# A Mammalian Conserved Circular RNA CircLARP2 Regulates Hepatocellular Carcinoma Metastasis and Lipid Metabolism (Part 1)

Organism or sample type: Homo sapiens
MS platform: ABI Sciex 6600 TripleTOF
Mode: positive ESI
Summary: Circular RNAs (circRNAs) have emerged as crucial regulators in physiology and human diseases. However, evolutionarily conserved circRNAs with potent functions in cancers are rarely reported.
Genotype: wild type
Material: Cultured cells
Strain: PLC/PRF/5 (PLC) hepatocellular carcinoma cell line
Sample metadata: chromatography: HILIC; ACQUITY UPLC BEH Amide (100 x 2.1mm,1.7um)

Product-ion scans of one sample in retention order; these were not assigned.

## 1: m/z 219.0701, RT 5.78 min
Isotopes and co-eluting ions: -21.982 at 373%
abundant (30-100%):
62.9774, 70.0612, 84.0794

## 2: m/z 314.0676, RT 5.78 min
abundant (30-100%):
173.0313
low abundance (0-10%):
62.9786, 164.0258

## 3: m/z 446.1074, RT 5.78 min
abundant (30-100%):
164.0276
less abundant (10-30%):
305.0660
low abundance (0-10%):
119.9988, 261.0474

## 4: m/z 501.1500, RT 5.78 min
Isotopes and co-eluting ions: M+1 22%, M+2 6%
abundant (30-100%):
164.0312, 219.0672, 360.1120
less abundant (10-30%):
120.0065, 189.0090, 305.0587, 305.0807, 360.0186, 360.0480, 360.1413, 382.0356
low abundance (0-10%):
119.9957, 173.0184, 188.9916, 316.0983, 382.0549

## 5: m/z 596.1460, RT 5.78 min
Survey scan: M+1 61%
abundant (30-100%):
455.1225
less abundant (10-30%):
173.0239, 173.0405, 314.0754, 596.1495
low abundance (0-10%):
164.0258, 180.0004, 261.1110, 305.0759, 314.0903, 335.0932, 336.0508, 338.0708, 411.0660, 411.0916, 446.0873, 446.1170, 453.6637, 461.0444, 461.0625, 464.1030, 552.2220, 587.1362

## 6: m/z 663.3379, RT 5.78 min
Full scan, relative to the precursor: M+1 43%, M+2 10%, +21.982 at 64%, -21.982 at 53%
abundant (30-100%):
663.3381
low abundance (0-10%):
164.0294, 173.0294, 179.9928, 314.0604, 446.1170, 455.0895, 455.1225, 467.1078, 467.1291, 495.2509, 522.1761, 559.0986, 564.2606, 564.2840, 564.3074, 603.1106, 603.1210, 661.2479, 661.3599

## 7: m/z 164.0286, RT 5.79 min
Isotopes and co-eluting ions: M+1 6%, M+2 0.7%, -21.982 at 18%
abundant (30-100%):
62.9808
less abundant (10-30%):
105.0415
low abundance (0-10%):
43.0158, 44.0216, 87.0284, 87.0376, 120.0004, 164.0312

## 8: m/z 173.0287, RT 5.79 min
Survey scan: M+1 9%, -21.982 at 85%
abundant (30-100%):
40.9608, 70.0648, 98.9804, 173.0313

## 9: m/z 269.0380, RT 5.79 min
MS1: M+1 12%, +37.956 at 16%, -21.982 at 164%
abundant (30-100%):
98.9818, 104.9853, 110.0704, 115.0360, 176.9909, 195.0042

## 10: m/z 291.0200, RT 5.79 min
abundant (30-100%):
198.9783
low abundance (0-10%):
62.9786, 137.0152, 216.9819

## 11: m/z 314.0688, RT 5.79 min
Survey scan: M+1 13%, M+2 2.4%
abundant (30-100%):
173.0313
low abundance (0-10%):
120.0004, 120.0065, 164.0222

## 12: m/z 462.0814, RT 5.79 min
abundant (30-100%):
180.0004
less abundant (10-30%):
164.0240, 321.0367, 432.1798, 432.1944
low abundance (0-10%):
73.0422, 119.9942, 135.9776, 173.0368, 204.0750, 277.0138, 305.0562, 305.0710, 305.0930, 329.9912, 341.0227, 343.0524, 400.1759, 403.1161

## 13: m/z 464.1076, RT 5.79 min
abundant (30-100%):
173.0313, 323.0718
low abundance (0-10%):
120.0004, 164.0258, 164.0348, 180.0079, 182.0043, 283.0075, 305.0685, 314.0654, 314.0853, 323.1122, 336.0559, 336.1049, 345.0490, 405.1443, 420.0665, 464.1090

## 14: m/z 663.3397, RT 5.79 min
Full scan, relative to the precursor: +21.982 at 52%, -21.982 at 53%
abundant (30-100%):
164.0384, 166.0821, 173.0258, 180.0023, 323.0668, 433.0303, 446.0903, 447.2366, 510.1753, 559.0454, 564.2540, 603.1382, 661.2623

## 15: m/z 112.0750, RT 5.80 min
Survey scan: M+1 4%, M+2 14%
abundant (30-100%):
95.0606

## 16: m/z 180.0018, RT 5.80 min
abundant (30-100%):
45.0352, 74.0218, 78.9543

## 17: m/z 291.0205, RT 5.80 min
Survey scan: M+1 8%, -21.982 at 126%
abundant (30-100%):
198.9741
low abundance (0-10%):
124.9390, 199.0078, 216.9859, 273.0008, 291.0180

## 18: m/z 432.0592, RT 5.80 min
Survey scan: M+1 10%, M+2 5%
abundant (30-100%):
198.9741, 291.0228
less abundant (10-30%):
120.0665, 164.0239
low abundance (0-10%):
74.0581, 120.0003, 164.9340, 173.0238, 174.0122, 176.0274, 176.0479, 219.0567, 219.0691, 220.9596, 220.9701, 235.0342, 269.0150, 273.0124, 290.1126, 295.9990, 313.0002, 340.0112, 340.0371, 388.0243

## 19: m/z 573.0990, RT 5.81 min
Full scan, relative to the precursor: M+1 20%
abundant (30-100%):
291.0228, 432.0626
less abundant (10-30%):
164.0275, 198.9761, 340.0189, 361.9861
low abundance (0-10%):
141.1013, 164.0455, 217.1350, 236.0413, 273.0008, 305.0511, 313.0002, 314.0701, 317.9521, 361.9701, 430.7055, 432.1152, 432.1298, 445.0666, 481.0437, 481.0807, 529.0701

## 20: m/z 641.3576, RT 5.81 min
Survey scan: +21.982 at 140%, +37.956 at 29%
abundant (30-100%):
641.3588
less abundant (10-30%):
354.1923, 453.2325, 524.2714
low abundance (0-10%):
164.0239, 164.0347, 180.0002, 180.0172, 212.0915, 226.1153, 228.1357, 257.1544, 283.1279, 283.1492, 291.0060, 305.0486, 326.1781, 356.1891, 356.2050, 374.0166, 425.2286, 425.2402, 496.2987, 500.1284, 524.2393, 623.3306, 623.3516, 623.3797

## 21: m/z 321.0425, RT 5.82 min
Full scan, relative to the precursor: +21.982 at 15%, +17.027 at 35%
abundant (30-100%):
180.0078
less abundant (10-30%):
120.0049, 135.9792, 164.0239

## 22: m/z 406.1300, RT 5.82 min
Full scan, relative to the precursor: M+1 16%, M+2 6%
abundant (30-100%):
203.0544, 305.0879, 388.1322
less abundant (10-30%):
185.0367, 190.0380, 208.0588, 210.0764, 226.0541, 226.0625, 244.0772, 244.0904, 245.0661, 305.1149, 370.0972

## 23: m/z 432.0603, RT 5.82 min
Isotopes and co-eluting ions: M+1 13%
abundant (30-100%):
198.9761, 291.0228
less abundant (10-30%):
164.0257
low abundance (0-10%):
74.0605, 120.0095, 120.0665, 126.0867, 126.0993, 133.0797, 137.0102, 164.0491, 164.9250, 173.0275, 176.0349, 199.9228, 220.9534, 235.0428, 260.1670, 273.0124, 293.7524, 313.0450, 340.0034, 406.1459

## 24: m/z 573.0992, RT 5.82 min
abundant (30-100%):
291.0180, 432.0656, 573.0934
less abundant (10-30%):
164.0257, 340.0137, 361.9995
low abundance (0-10%):
180.0021, 198.9622, 198.9741, 220.9576, 220.9638, 249.0507, 261.9493, 273.0170, 305.0658, 305.0952, 305.9771, 313.0002, 317.9546, 340.0422, 360.1010, 388.0132, 388.0464, 430.7346, 454.0256, 481.0437, 481.0591, 529.0571

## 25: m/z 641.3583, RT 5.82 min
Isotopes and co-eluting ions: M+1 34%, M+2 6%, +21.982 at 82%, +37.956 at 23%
abundant (30-100%):
453.2534, 641.3588
less abundant (10-30%):
354.1764, 524.2489, 524.2875
low abundance (0-10%):
115.0812, 164.0239, 219.0733, 283.1421, 285.1602, 291.0084, 299.1721, 339.1980, 356.1838, 425.2344, 425.2692, 427.2682, 432.0685, 435.2289, 446.0810, 446.1077, 453.2863, 455.0802, 473.2564, 473.2717, 496.2830, 524.3101, 623.3621

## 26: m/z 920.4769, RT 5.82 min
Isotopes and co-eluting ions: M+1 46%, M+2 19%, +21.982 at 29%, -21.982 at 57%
abundant (30-100%):
219.0587, 573.0968, 779.1783, 797.5843, 844.5943, 860.2007, 917.5565, 917.5778, 917.6331, 917.6714

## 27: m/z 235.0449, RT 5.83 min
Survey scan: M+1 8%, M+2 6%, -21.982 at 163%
abundant (30-100%):
70.0646, 152.0817

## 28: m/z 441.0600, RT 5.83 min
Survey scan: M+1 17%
abundant (30-100%):
173.0236, 291.0298
less abundant (10-30%):
198.9700, 220.9490
low abundance (0-10%):
164.9212, 164.9375, 198.9522, 198.9641, 220.2769, 277.9989, 313.0422, 348.9986, 349.0170, 406.1144, 441.0553

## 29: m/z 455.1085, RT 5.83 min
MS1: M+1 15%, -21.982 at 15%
abundant (30-100%):
173.0310
less abundant (10-30%):
164.0291, 314.0749
low abundance (0-10%):
119.9909, 120.0048, 164.9176, 174.0269, 217.0106, 270.0460, 292.0327, 305.0606, 305.0778, 336.0399, 358.1009, 358.1248, 411.0653, 455.1068

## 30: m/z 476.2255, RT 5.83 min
abundant (30-100%):
101.0686, 164.0291, 175.1168, 268.1373, 269.1277, 286.1504
less abundant (10-30%):
89.0562, 112.0859, 116.0630, 120.0002, 144.9192, 146.0599, 154.0567, 158.0820, 173.0329, 174.0251, 174.0603, 191.0893, 219.0669, 219.0773, 225.1315, 226.1236, 244.1341, 251.1127, 269.1046, 302.1127, 348.1118, 432.1499

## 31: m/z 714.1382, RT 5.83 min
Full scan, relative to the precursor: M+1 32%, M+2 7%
abundant (30-100%):
573.0963
less abundant (10-30%):
432.0594, 446.0895, 446.1074, 503.0454, 503.0706
low abundance (0-10%):
164.0238, 291.0154, 291.0417, 339.9979, 361.9778, 414.9778, 446.1370, 455.1187, 458.9882, 476.2259, 486.1607, 502.9918, 529.0729, 595.2259

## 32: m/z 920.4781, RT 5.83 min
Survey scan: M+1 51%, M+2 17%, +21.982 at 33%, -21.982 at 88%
abundant (30-100%):
920.4738
low abundance (0-10%):
917.5898, 917.6238

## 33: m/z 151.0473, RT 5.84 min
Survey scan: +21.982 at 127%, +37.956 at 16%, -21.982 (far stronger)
abundant (30-100%):
77.0073

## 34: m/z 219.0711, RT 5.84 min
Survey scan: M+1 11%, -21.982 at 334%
abundant (30-100%):
60.0449, 61.0475, 62.9785, 73.0853, 84.0767, 143.9869, 219.0689

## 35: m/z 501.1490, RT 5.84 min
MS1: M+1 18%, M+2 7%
abundant (30-100%):
164.0274, 219.0669, 360.1114
less abundant (10-30%):
305.0753, 360.0820
low abundance (0-10%):
104.1072, 173.0236, 173.0366, 184.0725, 224.8765, 291.0106, 305.0484, 423.2254

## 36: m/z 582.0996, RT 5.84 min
abundant (30-100%):
173.0255, 291.0202, 441.0760, 490.0539, 582.1033
less abundant (10-30%):
164.0291, 180.0020, 198.9641, 198.9760, 261.9355, 291.0417, 312.9900, 314.0574, 348.9828, 349.0065, 349.0248, 362.0179, 371.0112, 397.0555, 432.0389, 432.0739, 463.0614, 464.0659, 490.0321, 540.2632

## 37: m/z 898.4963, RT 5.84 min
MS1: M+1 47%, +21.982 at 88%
abundant (30-100%):
898.5052
low abundance (0-10%):
164.0202, 473.2621, 593.2836, 593.3041, 611.3162, 611.3440, 641.3582, 692.3478, 692.3958, 710.3967, 740.4119, 740.4310, 763.3647, 763.4113, 781.4151, 781.4348, 781.4702, 862.4188, 880.4717, 895.7106

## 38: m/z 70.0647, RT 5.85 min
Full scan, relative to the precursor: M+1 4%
abundant (30-100%):
70.0693

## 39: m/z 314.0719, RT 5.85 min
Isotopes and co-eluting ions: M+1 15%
abundant (30-100%):
173.0273
less abundant (10-30%):
120.0048
low abundance (0-10%):
164.0201, 226.0729

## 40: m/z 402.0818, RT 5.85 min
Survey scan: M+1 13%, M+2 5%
abundant (30-100%):
164.0309
low abundance (0-10%):
62.9840, 97.0312, 120.0048, 137.0577, 195.0254, 243.0944, 251.0948, 261.0220, 261.0492, 305.0606, 305.0876, 327.0768

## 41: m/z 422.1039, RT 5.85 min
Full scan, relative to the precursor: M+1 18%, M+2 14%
abundant (30-100%):
164.0309, 422.0987
less abundant (10-30%):
120.0017, 198.9759, 404.2136

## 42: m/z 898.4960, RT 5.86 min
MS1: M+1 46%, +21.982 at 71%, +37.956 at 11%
abundant (30-100%):
898.5094
low abundance (0-10%):
453.2500, 473.2773, 524.2677, 593.3041, 611.2814, 611.3265, 641.3688, 641.3901, 692.3440, 692.3699, 692.4069, 692.4364, 710.3892, 740.4003, 740.4768, 763.3841, 763.3996, 763.4384, 781.3679, 781.4150, 781.4700, 862.5095, 880.4883, 880.5217, 895.6600, 895.7147

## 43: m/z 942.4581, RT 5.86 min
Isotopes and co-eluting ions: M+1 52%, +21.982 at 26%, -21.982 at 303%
abundant (30-100%):
180.0057, 446.1043, 823.2329, 823.3096, 882.1570, 898.4589, 898.4715, 898.4883, 898.5389, 924.4472, 939.5606

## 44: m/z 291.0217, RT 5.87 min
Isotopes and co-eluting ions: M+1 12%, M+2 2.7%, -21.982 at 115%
abundant (30-100%):
190.0301, 198.9680

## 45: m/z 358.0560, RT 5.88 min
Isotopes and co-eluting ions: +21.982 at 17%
abundant (30-100%):
120.0016, 164.0218
less abundant (10-30%):
62.9784, 129.1023, 129.1438, 173.0271, 195.0095, 341.0893

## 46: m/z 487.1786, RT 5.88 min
abundant (30-100%):
259.0706, 487.1739
less abundant (10-30%):
164.0236, 173.0271, 186.1275, 188.9988, 367.1368, 374.1137

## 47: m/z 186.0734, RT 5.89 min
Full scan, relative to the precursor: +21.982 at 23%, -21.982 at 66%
abundant (30-100%):
83.0605, 86.0948, 118.9940, 125.0756

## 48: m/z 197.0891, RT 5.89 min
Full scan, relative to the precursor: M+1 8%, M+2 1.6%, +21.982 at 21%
abundant (30-100%):
152.0591

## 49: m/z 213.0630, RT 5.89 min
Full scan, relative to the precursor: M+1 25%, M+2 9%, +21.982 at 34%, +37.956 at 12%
abundant (30-100%):
41.0390, 153.0711

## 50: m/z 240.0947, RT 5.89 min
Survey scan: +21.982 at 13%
abundant (30-100%):
70.0599, 75.0664, 102.0557, 137.0726, 151.0420, 152.0314

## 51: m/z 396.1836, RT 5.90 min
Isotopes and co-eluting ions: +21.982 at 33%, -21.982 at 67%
abundant (30-100%):
325.1584, 396.1795
less abundant (10-30%):
189.0106, 236.1145, 254.0965, 254.1189, 293.1504, 293.1648, 321.1369, 322.1400, 339.1641
low abundance (0-10%):
173.0292, 176.0646, 183.0197, 189.0338, 226.0729, 250.9902, 266.0704, 277.0180, 279.1317, 283.0922, 307.1282, 321.1596, 325.1812, 378.1530
